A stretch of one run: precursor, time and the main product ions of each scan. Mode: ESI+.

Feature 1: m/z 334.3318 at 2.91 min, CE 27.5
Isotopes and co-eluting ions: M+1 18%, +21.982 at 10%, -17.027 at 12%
main peaks (15-100%) at m/z 51.8977	77.0051	80.9486	82.9456	89.0602	90.9774	97.0057	97.0087	98.9848	122.0106	147.9886	165.9162	166.8454.

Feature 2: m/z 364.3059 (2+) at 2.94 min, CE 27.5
main peaks (15-100%) at m/z 65.7523	73.0292	89.0604	90.9773	97.0076	117.0551	151.0968	179.0918	306.8525.
other peaks (0-15%) at m/z 57.0707	71.0863	80.9486	82.9456	85.1019	107.0709	119.0707	133.0867	147.0655	164.9210	180.8946	252.0509	545.0823.

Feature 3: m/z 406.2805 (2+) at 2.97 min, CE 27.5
main peaks (15-100%) at m/z 66.1612	66.1628	80.9485	82.9456	97.0083	164.9209	185.0813	222.8797	360.3238.
other peaks (0-15%) at m/z 66.0380	80.0903	85.4614	87.6343	97.0055	100.6653	187.3207	211.4830	245.1392	361.7990	380.9986	549.5424	656.1483.

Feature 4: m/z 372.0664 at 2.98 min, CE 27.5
main peaks (15-100%) at m/z 52.0177	69.9747	78.0171	89.0600	91.0579	92.0574	97.0057	97.0087	97.0961	98.9847	106.8870	107.9672	174.9931	218.8633	247.2525	283.2639	286.0112	327.0785.

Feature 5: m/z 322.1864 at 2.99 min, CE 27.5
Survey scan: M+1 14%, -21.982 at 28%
main peaks (15-100%) at m/z 56.0793	59.9780	69.9353	77.0333	80.9487	97.0076	157.0499	187.0967	216.2371	225.1107	255.9211	291.2663	299.0620	313.8665.

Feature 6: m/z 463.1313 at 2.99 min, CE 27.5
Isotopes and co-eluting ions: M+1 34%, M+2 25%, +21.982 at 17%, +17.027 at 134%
main peaks (15-100%) at m/z 80.9486	223.0643	225.0432	299.0624.
other peaks (0-15%) at m/z 55.0378	74.0227	82.9456	88.0274	90.9773	91.0580	97.0057	97.0084	133.1049	164.9210	206.0806	225.8346	281.0510	283.1220	285.0101	341.1083	355.0710	359.1223.

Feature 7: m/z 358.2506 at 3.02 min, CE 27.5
main peaks (15-100%) at m/z 66.0715	66.0735	91.0549	97.0072	149.0236	164.9207	215.0833	222.8793	275.1407.
other peaks (0-15%) at m/z 64.9406	96.9223	108.0225	183.1123	209.0808.

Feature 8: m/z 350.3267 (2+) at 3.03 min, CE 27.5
main peaks (15-100%) at m/z 66.4025	66.4044	89.0603	90.9773	97.0070	151.0968	164.9206.
other peaks (0-15%) at m/z 57.0707	66.4059	71.0862	80.9486	85.1018	107.0707	133.0864	142.7825	149.1173	222.8797	224.8763	283.2148	334.5867	337.0571	416.0465.

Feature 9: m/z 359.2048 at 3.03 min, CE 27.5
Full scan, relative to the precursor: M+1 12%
main peaks (15-100%) at m/z 97.0087	164.9208	222.8794.
other peaks (0-15%) at m/z 53.0681	70.9451	76.0196	90.9217	91.0547	97.0058	136.1463	222.8119	232.9082	240.2324	244.8699	254.2657.

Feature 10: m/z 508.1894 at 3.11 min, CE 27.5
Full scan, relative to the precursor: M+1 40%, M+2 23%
main peaks (15-100%) at m/z 65.8904	65.8923	97.0074	223.0647	299.0620.
other peaks (0-15%) at m/z 84.8659	89.9468	101.8674	114.9946	117.1499	120.1482	123.9080	164.9206	189.1798	217.0966	303.8039	306.8538	421.0706	456.0941.

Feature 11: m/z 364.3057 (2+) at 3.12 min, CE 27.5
main peaks (15-100%) at m/z 65.6062	89.0604	90.9772	97.0088	117.0551	133.0864	151.0969	164.9209	179.0916	306.8524.
other peaks (0-15%) at m/z 57.0708	59.0500	71.0863	73.0291	80.9485	82.9456	85.1017	90.0638	97.0054	107.0709	180.8948	252.0506.

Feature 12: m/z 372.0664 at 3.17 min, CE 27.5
main peaks (15-100%) at m/z 80.9485	82.9457	90.9775	91.0582	97.0051	97.0080	98.0701	98.9847	107.9676	108.9172	113.0983	142.1378	174.9928	187.2220	208.1223	235.0504	236.7736	251.0013	269.9491	286.0092	327.0779	334.8636.

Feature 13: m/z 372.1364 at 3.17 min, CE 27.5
main peaks (15-100%) at m/z 66.0262	66.0281	82.9455	97.0059	97.0090	98.9849	159.0418	174.9923	327.0782.
other peaks (0-15%) at m/z 64.0605	80.9486	86.1025	88.9975	90.9771	91.0580	236.9071	253.3160	265.0149	305.8644.

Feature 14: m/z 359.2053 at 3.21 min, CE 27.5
main peaks (15-100%) at m/z 66.0276	80.9485	97.0076	164.9208	222.8797.
other peaks (0-15%) at m/z 66.0295	74.8965	91.0549	92.0583	96.9224	117.1411	120.0651	128.0390	128.1518	132.0789	147.8747	149.0240	157.8745	185.8526	190.7904	232.9084	289.3413.

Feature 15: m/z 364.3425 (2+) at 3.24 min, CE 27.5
main peaks (15-100%) at m/z 65.6725	89.0604	90.9773	97.0077	133.0863	151.0969	164.9211	306.8520.
other peaks (0-15%) at m/z 57.0708	71.0863	73.0292	78.4545	80.9486	85.1018	107.0708	117.0552	149.1177	251.0479	252.0515	307.1813	479.5585	486.4138.

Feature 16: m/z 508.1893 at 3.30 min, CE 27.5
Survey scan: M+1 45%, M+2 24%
main peaks (15-100%) at m/z 63.9103	78.0464	80.9485	90.9773	97.0055	97.0087	109.0164	183.0044	191.9376	197.9073	266.1657	373.1539.

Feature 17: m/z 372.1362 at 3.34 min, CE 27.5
main peaks (15-100%) at m/z 52.9013	69.9356	80.9485	82.9456	90.9772	91.0580	97.0071	98.9848	107.9675	174.9926	259.7092	270.1410	327.0788.

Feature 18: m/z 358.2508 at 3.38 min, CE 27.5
main peaks (15-100%) at m/z 91.0548	97.0057	97.0089	149.0237	159.0206	164.9210	215.0835	222.8793	275.1408.
other peaks (0-15%) at m/z 51.0732	52.9869	66.0044	90.9773	99.8781	181.1373	304.1542	343.7078.

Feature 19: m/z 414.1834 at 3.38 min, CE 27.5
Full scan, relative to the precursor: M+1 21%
main peaks (15-100%) at m/z 80.9486	82.9456	88.1127	89.0602	90.9773	97.0067	102.1284	126.1249	127.9263	136.1306	164.9204	180.0006	327.0788.

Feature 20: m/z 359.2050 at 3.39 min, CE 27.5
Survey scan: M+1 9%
main peaks (15-100%) at m/z 97.0076	164.9208	222.8795.
other peaks (0-15%) at m/z 54.0135	80.9486	90.0846	90.9771	96.9224	104.9127	121.1438	195.1903	216.0863	232.9087.

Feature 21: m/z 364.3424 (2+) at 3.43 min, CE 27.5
main peaks (15-100%) at m/z 66.4040	66.4057	73.0292	80.9486	89.0604	90.9772	97.0080	133.0863	151.0968	164.9209	252.0507	306.8522.
other peaks (0-15%) at m/z 57.0708	58.6360	66.4015	82.9456	85.8884	91.2152	97.0053	251.0481	280.6820	620.9463.

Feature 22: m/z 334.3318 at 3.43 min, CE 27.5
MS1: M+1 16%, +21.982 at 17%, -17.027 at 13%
main peaks (15-100%) at m/z 57.0707	67.0530	71.0863	79.0627	80.9486	82.9456	88.0354	90.9772	97.0057	97.0089	118.0818	130.9683	151.0963	164.9209	180.2128	212.2083	269.2395	285.2312.

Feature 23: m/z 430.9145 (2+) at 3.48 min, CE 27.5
main peaks (15-100%) at m/z 66.3425	80.9486	90.9773	158.9644	226.9519	294.8794.
other peaks (0-15%) at m/z 66.3410	97.0075	103.3119	164.9211	311.2955	323.4473	338.4479	340.1798	344.4703	385.3939	528.6104	543.0436	623.1882	625.0293	634.0687	704.8669.

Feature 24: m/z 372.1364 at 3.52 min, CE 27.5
main peaks (15-100%) at m/z 59.9052	73.0292	77.9165	80.0324	80.9487	82.9456	83.0918	90.9774	97.0083	98.9848	174.9926	247.2141	254.9992	261.1745	327.0787.

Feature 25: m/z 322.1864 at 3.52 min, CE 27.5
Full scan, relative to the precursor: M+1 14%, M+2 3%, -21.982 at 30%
main peaks (15-100%) at m/z 65.9714	80.9485	97.0070	187.0974.
other peaks (0-15%) at m/z 80.0754	87.0448	102.8565	115.8728	180.8949	310.7837.

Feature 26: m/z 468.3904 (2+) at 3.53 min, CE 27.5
main peaks (15-100%) at m/z 66.4038	80.9485	89.0603	133.0863	177.1127	216.9231	283.1755.
other peaks (0-15%) at m/z 66.4014	66.4054	90.9772	97.0081	107.0709	128.9538	149.1174	164.9209	195.1231	206.8941	263.5353	448.6016	472.7964	678.6918	685.8120.

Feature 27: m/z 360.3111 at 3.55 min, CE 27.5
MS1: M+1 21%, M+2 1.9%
main peaks (15-100%) at m/z 80.9485	90.9772	97.0077	107.9674	126.0012	164.9209	216.9503	224.8763	296.3132.
other peaks (0-15%) at m/z 85.9705	175.8869.

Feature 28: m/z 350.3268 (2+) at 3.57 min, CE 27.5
main peaks (15-100%) at m/z 66.0435	66.0454	89.0604	97.0071	151.0968	164.9207.
other peaks (0-15%) at m/z 57.0707	71.0864	80.9486	82.9455	85.1018	90.9773	124.9794	133.0863	165.1717	172.0421	197.8768	222.8796	224.8763	458.3282	555.3373	610.3928.

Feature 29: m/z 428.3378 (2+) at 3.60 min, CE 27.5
main peaks (15-100%) at m/z 65.6581	65.6600	71.0863	80.9486	85.1019	87.0448	97.0058	153.0915	164.9208	221.1178	227.1285.
other peaks (0-15%) at m/z 90.9772	97.0093	127.1485	133.0651	135.0807	177.0918	179.1073	224.8771	232.9084	309.2791	369.1255.

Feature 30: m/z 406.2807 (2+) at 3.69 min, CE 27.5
main peaks (15-100%) at m/z 66.2802	90.9772	97.0081	164.9207	185.0813	222.8795	360.3245.
other peaks (0-15%) at m/z 56.9485	58.3531	59.9344	61.3561	80.9486	82.9457	83.5165	101.0797	102.0920	129.0186	129.5923	164.1352	259.1546	272.5884	428.5851.

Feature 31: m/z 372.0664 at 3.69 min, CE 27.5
main peaks (15-100%) at m/z 82.9456	90.9772	97.0054	97.0082	98.9848	107.0724	174.9928	180.1436	226.2416	251.0011	266.0871	304.3209	327.0789	366.8541.

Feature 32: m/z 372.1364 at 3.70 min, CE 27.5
main peaks (15-100%) at m/z 65.0967	72.8968	82.9457	83.9732	90.9774	97.0070	98.9847	107.9671	174.9925	215.9140	300.8230	327.0783.

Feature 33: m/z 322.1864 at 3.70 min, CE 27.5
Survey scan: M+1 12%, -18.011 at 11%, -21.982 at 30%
main peaks (15-100%) at m/z 65.9709	65.9729	80.9486	97.0074	105.8666	128.9543	157.0498	187.0967.
other peaks (0-15%) at m/z 81.9498	94.9071	102.8946	110.8455	224.9357.

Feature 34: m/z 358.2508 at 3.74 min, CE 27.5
main peaks (15-100%) at m/z 57.0708	66.0291	91.0549	149.0237	164.9211	215.0832	222.8792	275.1417.
other peaks (0-15%) at m/z 66.0273	76.9529	80.9486	92.9820	97.0057	97.0087	100.0529	159.0209	204.8994	205.0869	220.7536	226.2066	232.9089	271.1465.

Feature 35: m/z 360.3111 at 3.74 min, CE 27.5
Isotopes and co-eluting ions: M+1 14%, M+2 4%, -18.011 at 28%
main peaks (15-100%) at m/z 66.0630	66.0650	80.9486	97.0071	164.9209	224.8764.
other peaks (0-15%) at m/z 117.9525	129.8637	163.0756	202.0984	285.9061	328.8408.

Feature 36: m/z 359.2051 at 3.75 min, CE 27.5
main peaks (15-100%) at m/z 164.9208	222.8791	232.9081.
other peaks (0-15%) at m/z 72.9542	80.9486	92.0583	93.1021	94.0248	96.9223	97.0060	97.0087	125.0081	139.9034	149.0240	347.8715	353.9219.

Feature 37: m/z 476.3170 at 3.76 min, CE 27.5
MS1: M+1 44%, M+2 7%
main peaks (15-100%) at m/z 476.3169.
other peaks (0-15%) at m/z 52.9240	60.9159	80.9485	86.8657	96.9226	97.0057	97.0090	140.9505	156.1822	158.9503	164.9212	222.8798	224.8768	229.7642	252.9669	409.8419	437.3796.

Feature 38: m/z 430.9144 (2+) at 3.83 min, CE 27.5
main peaks (15-100%) at m/z 66.5463	80.9487	90.9773	158.9644	226.9518	294.8793.
other peaks (0-15%) at m/z 62.2513	65.2501	66.5443	97.0058	97.0087	164.9213	198.6673	254.3751	297.7270	330.3880	339.1217	362.8654	442.9142	537.0829	578.7167	657.7780.

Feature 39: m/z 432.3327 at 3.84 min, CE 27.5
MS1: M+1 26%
main peaks (15-100%) at m/z 80.9485	82.9456	89.0603	90.9772	97.0062	97.0088	158.9642	164.9210	277.2366	306.8520.
other peaks (0-15%) at m/z 67.0314	70.8838	74.9967	83.0835	90.0055	96.9751	132.8682	226.7508	269.0452	311.7415	333.2397.

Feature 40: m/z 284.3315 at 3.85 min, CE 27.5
main peaks (15-100%) at m/z 80.9486	164.9209	284.3314.
other peaks (0-15%) at m/z 82.9456	89.0603	90.8820	90.9773	97.0057	97.0090	121.9881	127.9587	147.9984	212.0517	214.1606	239.1499	242.9641.

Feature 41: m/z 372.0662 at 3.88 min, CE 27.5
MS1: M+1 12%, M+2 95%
main peaks (15-100%) at m/z 62.9288	65.9587	65.9607	82.9456	90.9772	97.0084	98.9847	150.9292	174.9925	216.9446	327.0786.
other peaks (0-15%) at m/z 59.0478.

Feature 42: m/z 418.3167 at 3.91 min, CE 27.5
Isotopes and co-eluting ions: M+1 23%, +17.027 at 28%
main peaks (15-100%) at m/z 80.9486	90.9772	96.9225	97.0080	164.9210	222.8799	224.8761	365.1677	366.4460	379.7333.

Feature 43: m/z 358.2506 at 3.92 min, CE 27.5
main peaks (15-100%) at m/z 80.9485	91.0548	96.9225	97.0070	149.0237	159.0204	164.9209	215.0836	222.8791	275.1410.
other peaks (0-15%) at m/z 63.9551	144.1217	288.2060.

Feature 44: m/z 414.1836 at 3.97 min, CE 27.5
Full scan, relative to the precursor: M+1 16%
main peaks (15-100%) at m/z 65.9788	80.9485	82.9455	90.9773	97.0057	97.0089	102.1281	327.0784	369.2329.
other peaks (0-15%) at m/z 55.0265	71.8971	102.0618	131.8528	164.9209	342.3156.

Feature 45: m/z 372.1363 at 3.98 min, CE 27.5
main peaks (15-100%) at m/z 90.9773	97.0068	98.9847	107.8891	129.1230	141.1865	174.9926	208.1796	298.9484	361.3546.

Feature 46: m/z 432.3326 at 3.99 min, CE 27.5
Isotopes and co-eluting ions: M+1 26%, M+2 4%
main peaks (15-100%) at m/z 90.9772	97.0079	158.8158	184.0950	197.8350	247.7550	306.8522	414.6790.

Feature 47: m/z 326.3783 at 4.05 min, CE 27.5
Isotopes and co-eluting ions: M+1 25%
main peaks (15-100%) at m/z 98.9848	326.3787.
other peaks (0-15%) at m/z 59.0500	80.9486	82.9458	88.0764	97.0068	116.9955	117.0918	159.0421	161.0332	164.9210	172.2059	174.9927	212.9733	273.2623	280.7350.

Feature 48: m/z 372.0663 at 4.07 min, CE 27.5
main peaks (15-100%) at m/z 53.0756	58.0444	77.0325	80.9487	82.8656	82.9456	90.9772	91.0580	97.0064	97.0090	98.9847	100.9753	107.9674	174.9924	184.8810	242.7881	327.0793	328.0453.

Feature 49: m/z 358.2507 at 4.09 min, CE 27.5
main peaks (15-100%) at m/z 66.0285	66.0304	91.0548	97.0077	149.0237	164.9208	215.0838	222.8795	245.7741	275.1410.
other peaks (0-15%) at m/z 80.9486	209.0803	304.7242.

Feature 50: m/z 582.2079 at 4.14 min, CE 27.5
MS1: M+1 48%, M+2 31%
main peaks (15-100%) at m/z 72.8847	83.9033	91.9478	97.0077	175.1087	195.8363	336.8531	355.0710.

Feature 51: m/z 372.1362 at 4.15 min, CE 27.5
main peaks (15-100%) at m/z 73.0476	80.9487	82.9456	90.9772	91.0579	97.0077	98.9848	174.9929	213.1377	262.2599	286.0114	297.2835	327.0787	348.0442.

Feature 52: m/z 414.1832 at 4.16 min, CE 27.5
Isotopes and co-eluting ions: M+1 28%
main peaks (15-100%) at m/z 80.9486	90.9773	97.0076	102.1284	155.1376	164.9213	198.9269	216.8941	327.0793	374.0155.

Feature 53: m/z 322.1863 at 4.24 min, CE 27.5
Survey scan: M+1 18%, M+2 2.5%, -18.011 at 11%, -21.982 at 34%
main peaks (15-100%) at m/z 80.9484	97.0072	107.9671	135.9583	142.9360	157.0499	187.0969	211.1086	275.0895.

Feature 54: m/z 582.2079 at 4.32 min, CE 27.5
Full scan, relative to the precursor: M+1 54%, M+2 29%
main peaks (15-100%) at m/z 62.0242	86.0878	94.9633	97.0057	97.0093	99.9621	108.0317	119.9161	201.0260	331.1577	349.0351	563.8267.

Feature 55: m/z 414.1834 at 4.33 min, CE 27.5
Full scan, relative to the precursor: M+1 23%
main peaks (15-100%) at m/z 66.0003	66.0023	80.9486	82.9458	90.9772	97.0057	97.0089	102.1284	285.7384	327.0780	369.1252.
other peaks (0-15%) at m/z 53.9075	114.9735	133.8271.

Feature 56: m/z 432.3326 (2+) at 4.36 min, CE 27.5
main peaks (15-100%) at m/z 65.8932	80.9486	82.9456	90.9773	97.0062	133.0862	158.9644	226.9521	306.8521.
other peaks (0-15%) at m/z 89.0603	97.0094	105.0705	111.1443	118.9601	119.0861	151.0262	159.9687	220.5257	227.9553	240.4724	246.3337	405.3534.

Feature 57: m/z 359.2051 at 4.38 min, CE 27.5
main peaks (15-100%) at m/z 164.9209	222.8796.
other peaks (0-15%) at m/z 80.9486	88.0830	91.0549	92.0583	96.9225	97.0057	97.0089	107.9674	190.0137	192.1935	194.1977	196.1474	232.9081	244.0594	275.1415	291.0785	303.8509.

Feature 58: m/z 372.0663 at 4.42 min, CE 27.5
main peaks (15-100%) at m/z 65.8964	65.8983	97.0067	98.9847	174.9926	327.0789.
other peaks (0-15%) at m/z 76.0127	82.9454	90.9773	110.9802	142.9797	221.7782	236.1308.

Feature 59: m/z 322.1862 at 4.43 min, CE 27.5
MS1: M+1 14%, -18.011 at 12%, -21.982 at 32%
main peaks (15-100%) at m/z 89.0604	97.0057	97.0091	107.9673	157.0498	184.9834	187.0970	195.8182	198.2452	306.7341.

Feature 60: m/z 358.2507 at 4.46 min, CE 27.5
main peaks (15-100%) at m/z 91.0549	97.0068	149.0235	159.0206	164.9208	209.0806	215.0834	222.8797	232.9085	275.1414.
other peaks (0-15%) at m/z 51.9627	93.0442	140.1021	256.8354	290.7812.

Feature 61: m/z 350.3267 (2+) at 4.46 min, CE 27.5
main peaks (15-100%) at m/z 66.5466	89.0604	151.0968	164.9209.
other peaks (0-15%) at m/z 57.0707	71.0864	80.9487	85.1019	90.9773	97.0088	107.0709	113.1421	133.0864	149.1175	181.8548	224.8765	273.6606	280.6834	304.2614	311.1832	316.2742	518.7096.

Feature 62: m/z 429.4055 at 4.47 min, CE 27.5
main peaks (15-100%) at m/z 80.9486	80.9831	82.9456	90.9772	97.0079	107.9674	321.3173	338.3427	363.8099.

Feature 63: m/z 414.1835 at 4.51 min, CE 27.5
main peaks (15-100%) at m/z 80.9486	82.9456	90.9775	97.0066	102.1282	171.0058	189.0164	190.0199	301.1415	302.1447	327.0784.
other peaks (0-15%) at m/z 53.9444	60.9027	60.9381	153.1019	171.9041	172.0086	351.4058.

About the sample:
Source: Homo sapiens
MS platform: Thermo Q Exactive Orbitrap
This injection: treatment: adipogenic differentiation cocktail; strain: TERT-hWA; material: Adipocyte spheroids; method: hexane phase; reversed phase C18; positive mode; time: day 19; extract: hexane phase
Study: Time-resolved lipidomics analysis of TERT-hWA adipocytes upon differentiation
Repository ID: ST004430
